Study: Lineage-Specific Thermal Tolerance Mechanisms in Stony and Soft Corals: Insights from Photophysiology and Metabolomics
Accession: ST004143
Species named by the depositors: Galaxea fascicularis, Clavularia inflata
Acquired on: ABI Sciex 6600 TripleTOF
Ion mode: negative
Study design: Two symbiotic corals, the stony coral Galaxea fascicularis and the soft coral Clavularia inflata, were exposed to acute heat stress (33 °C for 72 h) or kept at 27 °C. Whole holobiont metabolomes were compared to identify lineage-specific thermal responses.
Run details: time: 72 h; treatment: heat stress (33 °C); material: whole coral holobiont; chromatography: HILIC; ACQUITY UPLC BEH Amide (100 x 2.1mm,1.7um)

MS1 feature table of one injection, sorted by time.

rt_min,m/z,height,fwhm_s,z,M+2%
2.31,353.233,5.3e6,20,1,-
2.31,856.571,5.0e6,3,-,-
2.31,811.516,3.1e6,3,1,-
2.31,407.208,1.3e6,9,-,-
2.31,871.588,9.6e5,3,-,-
2.31,464.287,6.8e5,9,-,-
2.31,124.002,5.7e5,15,-,-
2.31,299.187,5.5e5,7,-,-
2.33,183.103,7.5e6,14,1,-
2.33,1017.523,2.2e6,6,1,41
2.33,86.001,1.2e6,35,-,-
2.33,906.566,8.4e5,3,-,-
2.33,268.049,5.1e5,11,-,-
2.34,735.534,5.2e6,5,-,-
2.34,165.092,1.5e6,14,-,-
2.34,851.627,1.3e6,4,-,-
2.34,821.619,1.1e6,5,-,-
2.34,936.631,8.5e5,7,-,-
2.34,94.030,6.6e5,15,-,-
2.34,674.477,6.3e5,15,-,-
2.34,350.205,5.9e5,10,-,-
2.34,304.131,4.7e5,5,-,-
2.35,794.608,7.1e6,5,1,15
2.35,778.576,4.7e6,5,-,-
2.35,779.582,4.1e6,5,-,-
2.35,857.601,4.0e6,3,-,-
2.35,835.600,3.6e6,4,1,-
2.35,709.517,3.1e6,5,1,-
2.35,864.623,2.9e6,5,1,-
2.35,113.036,2.5e6,51,-,-
2.35,880.618,2.0e6,5,1,38
2.35,898.628,1.9e6,5,1,-
2.35,86.025,1.7e6,52,-,-
2.35,93.069,1.5e6,5,-,-
2.35,86.733,1.5e6,5,-,-
2.35,868.648,1.2e6,3,-,-
2.35,478.294,8.1e5,4,-,-
2.35,494.362,7.8e5,5,-,-
2.35,93.180,7.7e5,3,-,-
2.35,339.181,6.8e5,7,-,-
